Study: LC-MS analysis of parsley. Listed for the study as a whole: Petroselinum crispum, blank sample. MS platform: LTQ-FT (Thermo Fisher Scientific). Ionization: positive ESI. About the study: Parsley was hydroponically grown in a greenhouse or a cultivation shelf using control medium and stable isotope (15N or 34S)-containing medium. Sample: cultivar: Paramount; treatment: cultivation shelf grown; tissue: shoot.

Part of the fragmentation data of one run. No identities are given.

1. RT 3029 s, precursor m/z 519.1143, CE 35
271.1510 <1.000>
272.1073 <0.285>
433.1161 <0.041>
434.1180 <0.019>

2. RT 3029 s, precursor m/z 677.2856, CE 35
659.3111 <1.000>
658.6511 <0.504>
500.2505 <0.279>
627.2542 <0.239>
645.3857 <0.198>
501.2570 <0.146>
644.2568 <0.126>
499.2338 <0.104>
646.2944 <0.069>
589.1176 <0.064>
640.3440 <0.063>
271.0753 <0.060>
601.4091 <0.043>
514.2498 <0.038>
653.7082 <0.035>
573.2222 <0.032>
631.5724 <0.028>
338.2948 <0.027>

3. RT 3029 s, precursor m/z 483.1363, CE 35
464.9848 <1.000>
447.2169 <0.375>
306.9681 <0.128>
162.9625 <0.115>
288.9480 <0.106>
320.7301 <0.087>
428.9978 <0.083>
338.9460 <0.080>
359.1845 <0.053>
302.7269 <0.040>
363.0730 <0.038>
309.2879 <0.034>
439.3737 <0.031>
438.4672 <0.031>
310.2719 <0.025>
466.1524 <0.022>
321.3542 <0.022>
292.2774 <0.018>

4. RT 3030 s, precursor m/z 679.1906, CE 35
660.2293 <1.000>
647.4005 <0.433>
522.2278 <0.293>
661.3076 <0.162>
271.0699 <0.122>
490.2258 <0.085>
628.1966 <0.076>
646.4647 <0.068>
467.0674 <0.065>
547.2680 <0.064>
508.1506 <0.061>
611.3887 <0.058>
603.4423 <0.058>
629.3630 <0.049>
643.2429 <0.048>
464.3212 <0.041>
619.2141 <0.040>
571.0991 <0.037>

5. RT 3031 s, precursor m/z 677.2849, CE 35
659.4150 <1.000>
658.6254 <0.469>
627.4030 <0.145>
500.2290 <0.143>
501.3578 <0.094>
645.2598 <0.082>
646.2210 <0.074>
640.2032 <0.071>
644.3394 <0.071>
499.2693 <0.065>
626.5839 <0.059>
641.3448 <0.047>
633.4721 <0.039>
615.0336 <0.035>
648.3602 <0.028>
667.0858 <0.026>
653.5037 <0.023>
602.7358 <0.022>

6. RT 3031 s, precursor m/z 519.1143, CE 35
271.1304 <1.000>
272.0849 <0.159>
433.1070 <0.042>
434.1631 <0.013>

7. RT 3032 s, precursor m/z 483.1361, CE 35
464.9903 <1.000>
447.0158 <0.559>
307.0429 <0.135>
429.0170 <0.133>
288.9659 <0.107>
339.0331 <0.084>
162.8660 <0.081>
320.9055 <0.080>
359.2603 <0.060>
363.1382 <0.059>
439.3783 <0.051>
144.9671 <0.037>
235.2761 <0.034>
411.0721 <0.029>
302.9149 <0.027>
271.0177 <0.023>
308.9103 <0.022>
452.9181 <0.020>

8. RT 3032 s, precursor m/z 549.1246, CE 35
302.1456 <1.000>
301.1514 <0.659>
464.1372 <0.425>
303.2168 <0.164>
506.0989 <0.113>
465.1128 <0.084>
463.0923 <0.068>
532.0952 <0.053>
507.2254 <0.021>
533.2073 <0.014>

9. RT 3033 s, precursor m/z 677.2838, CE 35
659.3688 <1.000>
658.5899 <0.325>
627.2812 <0.113>
640.3252 <0.080>
500.2982 <0.075>
645.2968 <0.071>
644.2930 <0.058>
646.1669 <0.045>
499.4548 <0.043>
641.4061 <0.040>
501.2769 <0.025>
616.4293 <0.017>
520.1299 <0.016>
626.2796 <0.014>
647.3322 <0.013>
545.0155 <0.012>
301.2799 <0.011>
615.4332 <0.011>

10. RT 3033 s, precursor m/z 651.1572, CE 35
271.1214 <1.000>
519.1728 <0.679>
565.1049 <0.068>
433.1416 <0.048>
475.1984 <0.041>
272.2025 <0.029>
403.2395 <0.026>
520.1813 <0.023>
501.2149 <0.016>
633.1907 <0.014>

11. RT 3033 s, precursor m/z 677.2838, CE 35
659.1993 <1.000>
645.3876 <0.201>
660.5926 <0.170>
501.2773 <0.115>
659.9536 <0.104>
516.5953 <0.076>
502.2438 <0.069>
633.4929 <0.053>
506.4836 <0.045>
615.3382 <0.040>
643.1650 <0.039>
646.8423 <0.038>
641.3551 <0.036>
627.2031 <0.035>
636.5504 <0.033>
646.1954 <0.031>
515.3867 <0.028>
623.6358 <0.027>

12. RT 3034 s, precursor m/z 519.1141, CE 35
271.1181 <1.000>
272.1154 <0.372>
433.1066 <0.060>
434.2047 <0.028>
475.1104 <0.011>

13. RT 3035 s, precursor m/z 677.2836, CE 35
659.1481 <1.000>
660.4104 <0.332>
645.2544 <0.221>
627.3694 <0.136>
501.3603 <0.108>
271.0932 <0.065>
628.2831 <0.051>
502.1301 <0.045>
646.6600 <0.040>
634.1271 <0.032>
500.5756 <0.028>
601.2889 <0.026>
544.2490 <0.023>
559.1379 <0.022>
619.4294 <0.021>
411.3998 <0.021>
605.3810 <0.021>
428.7220 <0.018>

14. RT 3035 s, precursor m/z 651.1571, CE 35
271.1292 <1.000>
519.1691 <0.720>
565.1171 <0.068>
433.1699 <0.052>
475.2000 <0.040>
272.1276 <0.033>
520.2578 <0.028>
403.2098 <0.024>
633.1788 <0.016>
501.2518 <0.012>

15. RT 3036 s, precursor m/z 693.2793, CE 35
675.1658 <1.000>
271.1756 <0.832>
519.2169 <0.714>
337.1587 <0.579>
319.1468 <0.515>
301.2195 <0.308>
660.9423 <0.294>
643.2706 <0.232>
657.3497 <0.223>
661.6368 <0.151>
674.1588 <0.091>
649.4070 <0.090>
445.3206 <0.080>
259.2585 <0.074>
415.3199 <0.068>
607.0402 <0.065>
357.2109 <0.062>
325.2137 <0.055>

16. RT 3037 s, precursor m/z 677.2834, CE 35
659.2832 <1.000>
660.3788 <0.101>
645.1934 <0.090>
627.3705 <0.088>
633.4014 <0.045>
501.2439 <0.028>
546.3864 <0.023>
502.5582 <0.019>
641.3575 <0.018>
271.1417 <0.018>
646.3310 <0.017>
649.4075 <0.016>
524.1716 <0.015>
385.2613 <0.012>
305.1163 <0.011>
589.3913 <0.011>
401.7418 <0.011>
369.1909 <0.010>

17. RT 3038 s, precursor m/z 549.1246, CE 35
302.1638 <1.000>
301.2373 <0.625>
464.1656 <0.345>
463.4312 <0.113>
506.1884 <0.105>
303.1804 <0.081>
532.1592 <0.052>
465.1215 <0.047>

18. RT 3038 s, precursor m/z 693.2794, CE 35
271.1549 <1.000>
519.2495 <0.751>
675.2743 <0.697>
337.1319 <0.640>
319.1504 <0.575>
661.3322 <0.434>
674.3813 <0.335>
643.0984 <0.293>
301.2438 <0.275>
657.0586 <0.213>
259.1729 <0.148>
433.1004 <0.130>
607.2828 <0.114>
649.2696 <0.090>
660.3615 <0.059>
445.2737 <0.058>
357.3122 <0.048>
240.1520 <0.036>

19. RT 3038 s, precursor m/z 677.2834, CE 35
647.3284 <1.000>
271.1382 <0.592>
661.4146 <0.584>
660.3384 <0.551>
522.2213 <0.471>
646.4596 <0.303>
464.2429 <0.249>
490.3752 <0.101>
611.3759 <0.098>
635.2698 <0.096>
643.5857 <0.094>
629.3889 <0.089>
616.3082 <0.084>
516.5218 <0.071>
503.0548 <0.068>
547.1318 <0.062>
508.4044 <0.061>
499.4120 <0.055>

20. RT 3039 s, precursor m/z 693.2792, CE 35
271.1284 <1.000>
519.2647 <0.889>
675.2468 <0.775>
337.1675 <0.527>
319.2200 <0.472>
661.3309 <0.338>
674.2034 <0.238>
643.1196 <0.232>
301.2068 <0.200>
660.3038 <0.138>
259.1671 <0.113>
607.1931 <0.108>
657.3832 <0.103>
656.5571 <0.089>
433.1102 <0.087>
649.4309 <0.071>
475.2181 <0.059>
414.2357 <0.050>

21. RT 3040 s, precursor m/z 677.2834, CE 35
647.3517 <1.000>
660.2291 <0.590>
271.1505 <0.508>
522.1860 <0.244>
628.3968 <0.214>
661.2448 <0.158>
629.4337 <0.122>
464.4598 <0.119>
516.3898 <0.106>
593.2778 <0.096>
507.5516 <0.090>
508.2908 <0.087>
669.9896 <0.086>
643.1788 <0.067>
596.4824 <0.059>
547.2924 <0.057>
619.1277 <0.056>
635.7071 <0.053>

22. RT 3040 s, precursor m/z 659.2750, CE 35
627.2814 <1.000>
506.2446 <0.042>
303.2849 <0.036>
483.2817 <0.030>
494.2701 <0.020>
325.1965 <0.018>
641.3720 <0.014>
357.3115 <0.014>
474.3499 <0.010>

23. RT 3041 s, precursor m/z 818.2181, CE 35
519.1507 <1.000>
271.0688 <0.330>
570.3043 <0.135>
433.2398 <0.042>
800.3389 <0.031>
552.3359 <0.026>
475.1890 <0.023>
501.0946 <0.022>
799.5238 <0.021>
287.1887 <0.021>
561.1800 <0.020>
732.3205 <0.015>
312.9961 <0.013>

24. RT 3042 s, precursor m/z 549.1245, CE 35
301.1218 <1.000>
463.0790 <0.252>
505.1220 <0.049>
531.1486 <0.028>

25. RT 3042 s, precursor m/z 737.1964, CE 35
271.1008 <1.000>
519.1462 <0.883>
489.2470 <0.104>
605.0912 <0.062>
433.1517 <0.039>
651.1600 <0.037>
475.2274 <0.028>
313.2308 <0.017>
719.2975 <0.016>
219.1406 <0.016>
471.2660 <0.013>
367.2375 <0.012>
718.4554 <0.012>
501.2728 <0.011>
701.2466 <0.010>

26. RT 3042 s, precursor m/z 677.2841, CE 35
647.4586 <1.000>
660.3600 <0.989>
661.3633 <0.606>
271.1412 <0.572>
522.2718 <0.360>
646.7676 <0.219>
490.2442 <0.215>
521.6108 <0.142>
643.4678 <0.131>
433.0596 <0.109>
603.3356 <0.099>
464.4315 <0.077>
299.1960 <0.076>
547.3420 <0.074>
546.6108 <0.073>
618.7450 <0.068>
628.3759 <0.068>
632.8825 <0.067>

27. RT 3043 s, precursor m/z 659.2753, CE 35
627.3221 <1.000>
506.3279 <0.040>
303.1974 <0.026>
325.1257 <0.022>
483.3984 <0.020>
494.2879 <0.018>
641.3654 <0.016>
474.3329 <0.011>

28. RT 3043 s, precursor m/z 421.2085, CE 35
402.8875 <1.000>
406.2165 <0.347>
262.2871 <0.337>
272.0588 <0.220>
345.1884 <0.183>
241.1311 <0.170>
273.3286 <0.159>
268.3380 <0.158>
392.2652 <0.134>
394.3410 <0.134>
371.2820 <0.133>
209.1075 <0.109>
411.8096 <0.101>
258.3230 <0.098>

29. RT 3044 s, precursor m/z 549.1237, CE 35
301.1229 <1.000>
463.0988 <0.263>
505.2328 <0.051>
531.1285 <0.032>

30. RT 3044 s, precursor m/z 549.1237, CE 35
301.1118 <1.000>
463.0886 <0.281>
302.1643 <0.136>
505.1154 <0.061>
464.1072 <0.053>
531.1163 <0.034>
506.1177 <0.013>
